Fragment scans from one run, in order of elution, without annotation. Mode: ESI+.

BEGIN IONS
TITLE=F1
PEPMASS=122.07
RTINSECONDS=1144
54.0345 1
81.0452 5
82.0529 100
83.0607 2
95.0606 2
122.0713 15
END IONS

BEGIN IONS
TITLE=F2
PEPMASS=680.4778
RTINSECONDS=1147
57.0706 5
81.0700 1
115.0862 1
327.0765 2
383.1392 13
384.1418 3
439.2018 56
440.2051 14
495.2643 100
496.2675 33
497.2718 2
551.3271 11
552.3303 4
END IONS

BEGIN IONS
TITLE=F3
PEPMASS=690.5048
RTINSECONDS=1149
55.0549 18
57.0706 68
59.0609 5
67.0548 52
69.0704 57
71.0861 67
79.0545 9
81.0703 82
83.0859 69
84.0891 4
85.1015 49
93.0702 18
95.0858 100
96.0890 7
97.1014 48
99.1170 5
101.0713 5
107.0855 16
109.1012 59
110.1045 4
111.0802 5
111.1168 15
121.1011 38
123.1167 31
135.1165 33
137.1321 15
149.1321 13
219.2101 5
237.2208 10
239.2359 8
280.2623 16
282.2782 6
311.2574 6
313.2726 9
549.4860 18
550.4897 6
END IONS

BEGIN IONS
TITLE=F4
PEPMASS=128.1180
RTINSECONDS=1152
56.0503 4
58.0658 8
59.0611 38
60.0451 11
68.0501 10
69.0340 2
69.0705 2
70.0657 57
72.0814 3
81.0451 4
82.0654 4
83.0609 11
83.0859 2
84.0449 2
84.0559 4
84.0812 12
85.0401 30
85.0764 58
86.0067 3
86.0605 7
86.0798 4
86.0844 2
86.0968 6
87.0557 26
87.0920 7
88.0762 6
99.0919 2
100.0873 2
109.0762 11
111.0549 3
111.0918 100
112.0950 6
126.0663 18
126.0756 3
126.1024 24
128.1181 19
END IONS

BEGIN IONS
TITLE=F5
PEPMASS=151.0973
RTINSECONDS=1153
67.0297 40
68.0501 28
69.0453 23
70.0657 15
81.0452 8
82.0655 11
83.0607 21
84.0561 7
85.0765 6
87.0044 7
88.0048 10
89.0601 46
93.0452 7
95.0608 11
97.0098 14
97.0762 7
107.0605 11
108.0562 9
108.0684 20
109.0763 50
110.0714 98
110.0835 14
111.0556 10
111.0665 9
111.0794 68
111.0915 22
112.0875 19
122.0713 17
123.0915 8
124.0868 36
133.0761 9
134.0708 20
135.0550 7
135.0915 6
149.0814 38
151.0974 100
END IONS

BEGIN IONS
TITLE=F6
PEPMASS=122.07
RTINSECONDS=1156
54.0346 2
68.0501 1
81.0451 6
82.0529 100
83.0607 4
95.0607 3
122.0713 19
END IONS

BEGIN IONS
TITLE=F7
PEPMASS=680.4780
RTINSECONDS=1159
57.0706 6
327.0768 2
383.1398 14
384.1412 3
439.2019 57
440.2055 15
495.2644 100
496.2677 34
497.2696 2
551.3273 12
552.3299 4
END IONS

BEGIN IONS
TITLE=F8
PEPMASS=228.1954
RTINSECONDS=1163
55.0549 13
57.0706 6
67.0548 31
69.0704 23
81.0703 46
83.0859 44
85.0651 7
93.0702 17
95.0858 100
96.0891 9
97.0651 11
97.1014 24
105.0699 7
107.0856 15
109.1012 63
110.0716 8
111.0805 10
119.0856 14
121.1011 10
123.0801 6
123.1166 7
131.0852 6
133.1009 15
137.0958 7
147.0662 6
147.1164 10
148.0863 21
149.1320 6
151.1477 7
173.1322 7
175.1476 28
187.0981 9
188.0926 11
189.1131 6
193.1585 7
208.1883 21
END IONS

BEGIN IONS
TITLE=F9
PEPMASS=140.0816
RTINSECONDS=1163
55.0550 5
56.0502 20
57.0455 7
58.0294 47
58.0658 12
59.0610 18
68.0500 5
69.0452 6
70.0657 11
71.0609 6
72.0449 6
72.0812 5
81.0452 8
82.0656 13
83.0609 10
83.0859 7
85.0399 5
95.0606 22
96.0560 6
96.0810 8
97.0763 30
98.0479 15
98.0715 100
98.0964 7
99.0555 51
99.0919 18
100.0506 8
100.0759 100
111.0917 7
112.0870 6
121.0762 10
122.0712 46
123.0915 13
138.0662 6
138.1022 47
140.0814 77
END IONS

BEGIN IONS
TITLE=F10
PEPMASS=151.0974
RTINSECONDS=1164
56.0503 7
67.0297 39
68.0501 29
69.0453 22
70.0657 16
81.0452 6
82.0655 11
83.0608 20
85.0763 7
87.0044 8
88.0046 10
89.0601 39
93.0451 7
94.0653 7
95.0607 10
97.0098 11
97.0762 8
107.0603 12
108.0564 11
108.0683 21
109.0762 46
110.0714 93
110.0835 16
111.0554 9
111.0678 8
111.0793 66
111.0913 21
112.0873 16
122.0712 19
123.0915 8
124.0868 31
133.0756 9
134.0710 18
135.0915 8
149.0815 38
151.0973 100
END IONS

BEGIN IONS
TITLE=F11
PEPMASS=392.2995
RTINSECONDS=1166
57.0706 3
71.0861 3
85.1016 3
113.0962 2
149.0230 21
150.0263 2
157.1219 100
158.1253 10
END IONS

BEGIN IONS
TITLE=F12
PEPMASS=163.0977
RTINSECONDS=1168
54.0345 36
56.0501 3
59.0610 4
60.0450 19
68.0501 5
81.0452 69
82.0529 99
83.0243 14
83.0607 34
93.0449 4
95.0606 12
97.0765 6
98.0714 3
103.0542 4
105.0446 3
105.0700 49
107.0604 8
110.0712 5
120.0557 14
120.0807 75
121.0638 11
121.0758 9
121.0842 9
122.0713 81
123.0550 4
123.0792 71
124.0508 8
124.0871 43
134.0710 4
136.0867 18
140.0815 6
146.0709 4
147.0911 6
148.0865 27
161.0816 8
163.0972 100
END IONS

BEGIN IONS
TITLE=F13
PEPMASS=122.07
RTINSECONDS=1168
54.0346 1
68.0500 1
81.0452 4
82.0529 100
83.0607 3
95.0606 2
122.0713 14
END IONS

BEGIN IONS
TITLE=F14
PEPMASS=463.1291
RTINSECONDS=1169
57.0706 5
69.0704 2
70.0658 8
71.0861 5
73.0290 3
73.0473 8
85.1017 3
87.0444 2
87.0923 3
91.0577 34
97.1013 2
105.0006 7
114.0732 2
119.0162 11
149.0446 4
167.0550 21
168.0562 2
207.0307 2
223.0630 41
224.0639 8
225.0422 87
226.0426 16
227.0210 10
227.0406 3
228.0209 2
281.0503 7
282.0514 2
283.0291 7
284.0294 2
285.0084 18
286.0085 3
299.0607 100
300.0613 26
301.0598 7
303.0183 2
359.0273 2
END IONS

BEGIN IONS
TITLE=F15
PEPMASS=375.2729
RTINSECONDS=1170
57.0705 2
69.0705 1
81.0703 1
85.1016 4
95.0859 2
99.0809 1
109.0761 2
113.0961 2
157.1219 100
158.1252 11
373.3568 10
END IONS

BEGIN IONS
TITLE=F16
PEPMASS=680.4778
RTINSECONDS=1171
57.0706 6
95.0853 1
327.0774 2
383.1393 13
384.1435 3
439.2017 53
440.2052 14
495.2642 100
496.2675 31
497.2722 2
551.3270 12
552.3307 5
END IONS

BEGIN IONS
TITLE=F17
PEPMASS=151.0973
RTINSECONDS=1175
56.0502 6
67.0297 42
68.0500 29
69.0453 28
70.0658 15
81.0451 8
82.0655 9
83.0607 26
84.0560 7
85.0762 8
87.0045 13
88.0046 16
89.0601 55
95.0606 11
97.0098 16
97.0763 7
107.0608 11
108.0562 9
108.0684 22
109.0762 55
110.0714 99
110.0834 19
111.0205 7
111.0553 10
111.0793 73
111.0914 21
112.0874 14
122.0713 16
123.0913 11
124.0869 37
133.0760 10
134.0709 21
135.0550 6
135.0914 10
149.0815 36
151.0973 100
END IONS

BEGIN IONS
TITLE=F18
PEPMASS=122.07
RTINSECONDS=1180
81.0452 3
82.0529 100
83.0607 3
95.0607 2
122.0713 12
END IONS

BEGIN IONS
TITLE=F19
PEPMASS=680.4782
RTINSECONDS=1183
57.0707 6
327.0778 2
383.1397 14
384.1424 3
439.2020 51
440.2055 14
495.2646 100
496.2678 32
497.2743 1
551.3277 11
552.3299 5
END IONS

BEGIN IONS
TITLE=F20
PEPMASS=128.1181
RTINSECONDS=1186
56.0502 4
58.0658 8
59.0611 39
60.0451 13
68.0501 11
69.0453 2
70.0657 63
71.0691 2
72.0813 3
81.0453 4
82.0655 5
83.0608 13
84.0561 4
84.0813 11
85.0401 23
85.0764 63
86.0066 2
86.0605 6
86.0719 2
86.0795 3
86.0844 2
86.0968 4
87.0557 19
87.0921 6
88.0761 5
97.0763 2
98.0714 2
99.0921 3
109.0762 10
110.0714 2
110.0964 2
111.0918 100
112.0949 7
126.0662 13
126.1024 24
128.1180 20
END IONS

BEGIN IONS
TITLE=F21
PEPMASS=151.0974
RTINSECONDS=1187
56.0503 8
67.0297 44
68.0500 25
69.0453 22
70.0655 15
81.0451 7
82.0655 11
83.0607 18
84.0559 8
85.0764 6
87.0044 16
88.0044 10
89.0600 50
95.0607 12
97.0099 9
97.0764 10
107.0604 11
108.0559 10
108.0683 17
109.0762 61
110.0714 100
110.0834 18
111.0556 9
111.0680 10
111.0793 63
111.0914 22
112.0875 16
122.0713 17
123.0914 8
124.0868 33
133.0759 11
134.0710 21
135.0909 10
149.0815 38
149.1068 6
151.0973 96
END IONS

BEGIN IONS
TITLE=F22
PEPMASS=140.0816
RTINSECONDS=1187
56.0502 23
57.0455 9
58.0294 56
58.0658 12
59.0610 16
68.0501 5
69.0454 5
70.0657 11
71.0609 7
72.0449 6
72.0813 7
81.0453 10
82.0655 11
83.0608 9
83.0859 6
94.0654 6
95.0607 20
96.0560 7
96.0811 7
97.0763 33
98.0477 23
98.0715 100
98.0966 7
99.0555 53
99.0919 17
100.0508 8
100.0759 97
111.0917 8
112.0874 6
121.0759 11
122.0712 51
123.0553 6
123.0914 11
138.0665 7
138.1022 54
140.0815 82
END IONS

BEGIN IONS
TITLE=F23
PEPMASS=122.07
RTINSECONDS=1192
81.0452 4
82.0530 100
83.0608 2
95.0607 2
122.0713 12
END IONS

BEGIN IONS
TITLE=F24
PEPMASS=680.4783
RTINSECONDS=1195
57.0706 6
95.0856 1
109.1010 1
115.0862 1
327.0753 2
383.1394 14
384.1417 3
439.2021 52
440.2052 13
495.2645 100
496.2678 33
497.2703 2
551.3278 12
552.3304 4
END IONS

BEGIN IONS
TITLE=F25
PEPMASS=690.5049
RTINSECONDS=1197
55.0550 17
57.0706 65
67.0548 50
69.0705 57
71.0861 77
79.0545 9
81.0703 81
83.0860 72
85.0652 5
85.1016 50
89.0603 5
93.0703 19
95.0859 100
96.0892 7
97.0651 5
97.1015 46
107.0857 14
109.1013 59
111.0807 5
111.1169 19
121.1012 37
123.1168 31
135.1167 28
137.1323 14
149.1321 14
163.1474 5
219.2101 5
237.2202 11
239.2361 9
280.2626 18
282.2777 5
311.2563 6
313.2737 9
413.1774 6
549.4860 16
550.4876 6
END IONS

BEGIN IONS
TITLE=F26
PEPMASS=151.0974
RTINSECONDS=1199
56.0502 8
58.0658 6
67.0297 54
68.0501 31
69.0453 26
70.0658 15
81.0452 7
82.0656 10
83.0608 23
84.0561 8
85.0764 9
87.0044 6
88.0047 8
89.0601 44
93.0452 9
95.0608 12
97.0099 10
97.0763 14
107.0605 10
108.0562 8
108.0684 20
109.0763 53
110.0715 99
110.0835 18
111.0555 10
111.0794 72
111.0914 24
112.0874 23
122.0713 21
123.0920 8
124.0869 36
133.0761 10
134.0711 19
135.0913 9
149.0817 38
151.0973 100
END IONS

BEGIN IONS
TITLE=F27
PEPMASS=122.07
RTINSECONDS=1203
54.0346 1
81.0452 5
82.0529 100
83.0608 3
95.0606 2
120.0560 1
122.0714 17
END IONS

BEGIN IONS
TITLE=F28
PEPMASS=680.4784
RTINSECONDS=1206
57.0706 6
115.0863 1
327.0750 2
383.1391 14
384.1417 3
439.2016 55
440.2053 14
441.2093 1
495.2640 100
496.2673 35
497.2722 2
551.3265 12
552.3298 4
END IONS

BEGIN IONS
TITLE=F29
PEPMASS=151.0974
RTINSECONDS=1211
56.0501 8
67.0297 42
68.0501 32
69.0453 23
70.0658 13
81.0451 6
82.0655 10
83.0608 19
84.0562 6
85.0765 7
87.0045 11
88.0046 13
89.0602 37
93.0449 7
95.0608 14
97.0099 10
97.0762 10
107.0606 10
108.0563 8
108.0684 20
109.0764 51
110.0715 92
110.0834 15
111.0555 10
111.0794 65
111.0914 22
112.0874 20
122.0713 19
123.0916 7
124.0869 35
133.0759 8
134.0710 20
135.0550 7
135.0912 7
149.0816 33
151.0974 100
END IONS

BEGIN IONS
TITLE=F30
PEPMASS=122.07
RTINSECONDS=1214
54.0346 1
81.0452 5
82.0529 100
83.0607 2
95.0607 3
122.0713 15
END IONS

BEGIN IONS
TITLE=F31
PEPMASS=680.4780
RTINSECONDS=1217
57.0706 6
60.0450 1
115.0863 1
127.0752 2
327.0768 2
351.2484 2
383.1394 14
384.1438 3
439.2018 55
440.2047 15
441.2069 1
495.2643 100
496.2675 33
497.2722 2
551.3276 11
552.3292 4
END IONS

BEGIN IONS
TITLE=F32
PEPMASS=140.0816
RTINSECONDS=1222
56.0501 18
57.0453 8
58.0294 55
58.0657 8
59.0610 14
60.0451 4
68.0501 4
70.0657 9
71.0609 6
72.0449 6
72.0812 5
81.0451 7
82.0656 8
83.0608 9
85.0400 5
95.0607 16
96.0559 5
96.0812 6
97.0762 26
98.0478 22
98.0715 100
98.0965 6
99.0555 53
99.0919 15
100.0506 7
100.0759 77
101.0709 4
111.0917 5
112.0871 4
121.0762 7
122.0712 49
123.0553 6
123.0915 10
138.0658 5
138.1021 46
140.0814 72
END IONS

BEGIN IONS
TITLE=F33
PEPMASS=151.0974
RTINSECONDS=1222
56.0503 7
67.0297 44
68.0501 26
69.0453 23
70.0657 14
81.0454 7
82.0654 8
83.0607 24
84.0560 8
85.0764 9
87.0043 16
88.0045 16
89.0600 48
95.0607 12
97.0098 19
97.0765 9
107.0604 11
108.0561 10
108.0684 18
109.0763 61
110.0714 92
110.0835 17
111.0555 10
111.0666 9
111.0794 67
111.0914 22
112.0876 17
122.0713 19
123.0916 8
124.0869 37
133.0760 10
134.0708 21
135.0912 9
136.0870 7
149.0815 39
151.0974 100
END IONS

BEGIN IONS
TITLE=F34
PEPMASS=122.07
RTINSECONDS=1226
81.0451 3
82.0530 100
83.0608 3
95.0608 2
122.0713 11
END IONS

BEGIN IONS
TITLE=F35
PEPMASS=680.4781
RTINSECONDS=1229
57.0706 5
60.0450 1
115.0867 1
327.0765 2
351.2492 2
383.1396 14
384.1431 3
439.2019 53
440.2051 14
495.2643 100
496.2677 33
497.2701 2
551.3268 12
552.3305 5
END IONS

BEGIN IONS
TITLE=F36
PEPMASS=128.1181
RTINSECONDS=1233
56.0502 3
58.0658 6
59.0611 37
60.0451 10
68.0501 10
69.0342 2
70.0657 58
71.0610 2
71.0690 3
72.0814 3
81.0452 4
82.0656 4
83.0608 13
84.0448 2
84.0560 3
84.0812 12
85.0400 23
85.0764 55
86.0068 2
86.0605 6
86.0721 2
86.0796 2
86.0836 2
86.0968 4
87.0557 16
87.0920 5
88.0761 4
98.0716 2
99.0921 2
109.0761 10
111.0552 2
111.0918 100
112.0949 7
126.0663 10
126.1024 21
128.1181 20
END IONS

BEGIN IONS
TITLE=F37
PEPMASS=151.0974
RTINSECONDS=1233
56.0502 7
67.0297 45
68.0501 27
69.0453 25
70.0657 16
82.0654 11
83.0608 20
84.0560 7
85.0765 9
87.0044 15
88.0046 13
89.0600 43
94.0654 7
95.0606 12
97.0097 12
97.0765 9
107.0605 12
108.0564 8
108.0683 21
109.0763 55
110.0714 98
110.0836 20
111.0556 8
111.0677 11
111.0793 69
111.0913 26
112.0876 19
122.0714 16
123.0917 7
124.0869 39
133.0757 10
134.0711 20
135.0912 7
149.0817 41
149.1068 7
151.0974 100
END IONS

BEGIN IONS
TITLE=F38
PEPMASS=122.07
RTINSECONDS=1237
81.0452 3
82.0530 100
83.0607 3
95.0607 2
122.0713 11
END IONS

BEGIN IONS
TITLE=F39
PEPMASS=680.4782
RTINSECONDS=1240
57.0706 6
115.0863 1
327.0766 2
383.1391 14
384.1424 3
439.2019 54
440.2053 15
495.2644 100
496.2675 34
497.2695 2
551.3269 12
552.3298 4
END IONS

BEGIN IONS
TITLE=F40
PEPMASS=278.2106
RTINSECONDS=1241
57.0706 3
59.0611 1
107.9670 3
111.0918 1
124.0869 1
149.0231 48
150.0265 2
151.0624 21
152.0660 2
166.0859 100
167.0329 1
167.0894 10
278.2106 58
END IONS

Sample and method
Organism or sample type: Nostoc punctiforme
Mass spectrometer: Q Exactive
Preparation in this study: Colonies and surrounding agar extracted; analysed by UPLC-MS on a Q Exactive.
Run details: genotype: pks2 knockout; medium: BG11 agar (with nitrogen); extract: colony and surrounding agar; strain: ATCC 29133 (PCC 73102)
Project: Nostoc punctiforme ATCC 29133
Accession: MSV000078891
